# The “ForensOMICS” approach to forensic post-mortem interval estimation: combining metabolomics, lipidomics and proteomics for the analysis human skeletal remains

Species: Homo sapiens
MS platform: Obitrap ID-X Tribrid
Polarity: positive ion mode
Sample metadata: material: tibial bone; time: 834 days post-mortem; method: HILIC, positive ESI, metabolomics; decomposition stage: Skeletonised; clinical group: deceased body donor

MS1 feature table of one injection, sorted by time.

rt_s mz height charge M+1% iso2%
88 753.4688 1.4e5 1 47 -
88 580.4276 1.3e5 - - -
88 879.6089 1.3e5 - - -
88 567.3601 1.2e5 - - -
88 731.9580 1.2e5 2 53 -
88 568.7332 1.2e5 - - -
88 727.0232 1.1e5 - - -
88 511.3259 1.1e5 2 45 -
88 594.9446 9.8e4 - - -
88 964.7108 9.3e4 1 54 -
88 524.3726 8.3e4 3 89 -
88 800.5583 7.8e4 - - -
88 570.4557 7.7e4 - - -
88 597.0449 7.4e4 - - -
88 372.2587 7.0e4 - - -
88 550.9192 6.9e4 - - -
88 887.6068 6.8e4 2 75 -
88 582.3695 6.7e4 - - -
88 653.4118 6.3e4 - - -
88 602.9423 6.3e4 - - -
88 734.0175 3.3e5 1 17 -
88 813.5705 3.2e5 2 103 -
88 777.5418 2.4e5 2 97 -
88 836.0848 2.3e5 1 17 -
88 792.5607 2.3e5 - - -
88 548.3917 2.1e5 - - -
88 599.3779 1.8e5 1 26 -
88 523.3340 1.7e5 - - -
88 508.6585 1.6e5 - - -
88 607.0931 1.6e5 - - -
88 920.6849 1.4e5 - - -
88 433.2827 1.3e5 - - -
88 554.0577 1.3e5 - - -
88 775.4824 1.3e5 2 92 -
88 756.5321 1.2e5 - - -
88 821.5680 1.2e5 - - -
88 709.9448 1.1e5 - - -
88 621.7680 1.1e5 3 116 -
88 843.5804 1.1e5 2 79 -
88 534.3864 1.1e5 - - -
88 401.2612 1.0e5 - - -
88 638.9709 1.0e5 - - -
88 749.0358 1.0e5 - - -
88 626.0618 9.4e4 - - -
88 328.2318 9.3e4 - - -
88 514.3888 9.2e4 - - -
88 636.7781 8.7e4 - - -
88 512.4142 8.2e4 - - -
88 865.5927 8.2e4 - - -
88 841.5210 8.0e4 2 82 -
88 773.6153 7.7e4 - - -
88 656.5286 7.6e4 - - -
88 740.4616 7.5e4 - - -
88 597.7493 7.4e4 - - -
88 555.8536 7.3e4 - - -
88 819.5078 7.1e4 1 48 -
88 614.4817 7.1e4 - - -
88 924.1377 7.0e4 2 70 -
88 553.0192 7.0e4 - - -
88 464.4298 7.0e4 - - -
88 685.5627 7.0e4 - - -
88 902.1241 6.8e4 2 75 -
88 332.3302 6.7e4 - - -
88 688.4331 6.3e4 - - -
88 533.8408 6.3e4 2 57 -
92 534.0507 1.7e5 - - -
92 538.0093 1.4e5 - - -
92 469.3597 9.8e4 - - -
92 901.6224 6.5e4 - - -
92 625.7265 6.4e4 - - -
96 833.2386 1.1e5 1 65 35
96 832.2380 1.1e5 - - -
97 758.2195 2.6e5 1 76 56
97 707.4918 8.9e4 - - -
97 701.4076 7.5e4 - - -
98 792.6034 3.4e5 1 44 13
98 644.4898 2.3e5 - - -
98 607.3895 1.4e5 - - -
98 709.3776 1.4e5 1 54 50
98 706.4932 7.4e4 - - -
98 898.1655 7.4e4 - - -
98 736.5408 2.6e5 1 48 -
98 631.4946 1.4e5 1 48 -
98 950.6325 6.6e4 - - -
99 492.3228 1.8e5 1 36 -
99 522.4350 1.2e5 1 52 -
99 839.6224 7.6e4 2 85 -
100 726.5703 2.6e5 1 61 -
100 770.6335 2.5e5 1 45 -
100 654.5142 2.4e5 1 39 -
100 814.6598 2.4e5 1 46 -
100 638.5188 2.3e5 1 33 -
100 594.4926 1.8e5 1 49 -
100 726.6072 1.7e5 - - -
100 566.4607 1.7e5 1 37 -
100 475.2961 1.5e5 - - -
100 473.3167 1.5e5 - - -
100 536.4871 1.3e5 - - -
100 668.5301 1.1e5 - - -
100 550.4664 9.8e4 - - -
100 478.4098 9.0e4 - - -
100 784.6492 8.8e4 - - -
100 580.4770 8.7e4 - - -
100 461.4190 8.0e4 - - -
100 828.6749 7.9e4 - - -
100 492.4252 7.4e4 - - -
100 594.5260 6.6e4 - - -
101 770.5960 3.9e5 1 49 -
101 844.6693 3.7e5 1 50 -
101 682.5442 3.4e5 1 35 -
101 522.4715 3.3e5 1 33 -
101 888.6954 2.5e5 1 43 -
101 698.5393 2.4e5 - - -
101 610.4875 2.2e5 - - -
101 858.6866 2.1e5 1 63 -
101 478.4456 2.0e5 1 27 -
101 580.5128 2.0e5 - - -
101 682.5806 2.0e5 1 31 -
101 403.2321 1.7e5 - - -
101 874.6812 1.7e5 - - -
101 624.5034 1.7e5 - - -
101 727.6107 1.5e5 - - -
101 932.7216 1.3e5 - - -
101 902.7128 1.3e5 - - -
101 518.3698 1.0e5 - - -
101 712.5554 9.8e4 - - -
101 872.7010 9.6e4 - - -
101 536.4508 9.5e4 - - -
101 436.3625 9.2e4 - - -
101 672.4994 9.1e4 - - -
101 916.7261 8.8e4 - - -
101 638.5544 8.1e4 - - -
101 506.4402 6.8e4 - - -
102 830.6544 3.7e5 1 50 -
102 858.6476 3.3e5 1 47 -
102 902.6740 3.2e5 1 54 -
102 946.6998 3.0e5 1 71 -
102 786.5908 3.0e5 1 49 -
102 499.3958 2.8e5 - - -
102 742.5649 2.8e5 1 33 -
102 463.3984 1.9e5 - - -
102 477.4135 1.4e5 - - -
102 520.3539 1.4e5 - - -
102 455.3698 1.3e5 - - -
102 466.3729 1.0e5 - - -
102 514.4137 8.0e4 - - -
102 378.3207 7.3e4 - - -
102 674.4605 3.8e5 1 36 -
102 403.3775 3.5e5 1 30 -
102 554.4608 3.5e5 1 38 -
102 378.3574 3.1e5 1 23 -
102 447.4035 3.1e5 1 29 -
102 990.7264 3.0e5 1 69 -
102 758.5958 2.9e5 1 44 -
102 830.6163 2.8e5 1 55 -
102 389.3621 2.4e5 - - -
102 149.0228 2.3e5 - - -
102 441.3542 2.2e5 - - -
102 369.1247 2.0e5 - - -
102 361.2214 1.7e5 - - -
102 802.6227 1.5e5 - - -
102 325.2242 1.5e5 - - -
102 406.3885 1.4e5 - - -
102 270.2782 1.4e5 - - -
102 857.5963 1.3e5 - - -
102 471.3644 1.2e5 - - -
102 699.5431 1.1e5 - - -
102 624.4549 1.0e5 - - -
102 918.7096 9.2e4 - - -
102 163.0748 7.6e4 - - -
103 512.3775 3.3e5 2 57 -
103 918.6677 3.1e5 1 53 -
103 598.4867 2.7e5 - - -
103 364.3414 2.6e5 - - -
103 504.3809 1.9e5 - - -
103 963.6989 1.9e5 - - -
103 962.6949 1.9e5 - - -
103 133.1007 1.8e5 - - -
103 727.5339 1.8e5 - - -
103 209.1530 1.7e5 - - -
103 691.4628 1.5e5 - - -
103 491.4289 1.5e5 - - -
103 279.1581 1.4e5 - - -
103 449.3829 1.3e5 - - -
103 323.2108 1.3e5 - - -
103 422.3470 1.1e5 - - -
103 633.4614 1.0e5 - - -
103 685.4761 9.6e4 - - -
103 305.2464 9.0e4 - - -
103 642.5125 8.9e4 - - -
103 312.2289 8.3e4 - - -
103 731.5342 6.8e4 - - -
103 391.3414 3.2e5 - - -
103 155.0462 3.0e5 - - -
103 874.6422 2.4e5 1 53 -
103 226.1795 2.3e5 - - -
103 556.9053 2.0e5 - - -
103 370.2947 1.6e5 - - -
103 490.3648 1.3e5 - - -
103 173.1318 1.3e5 - - -
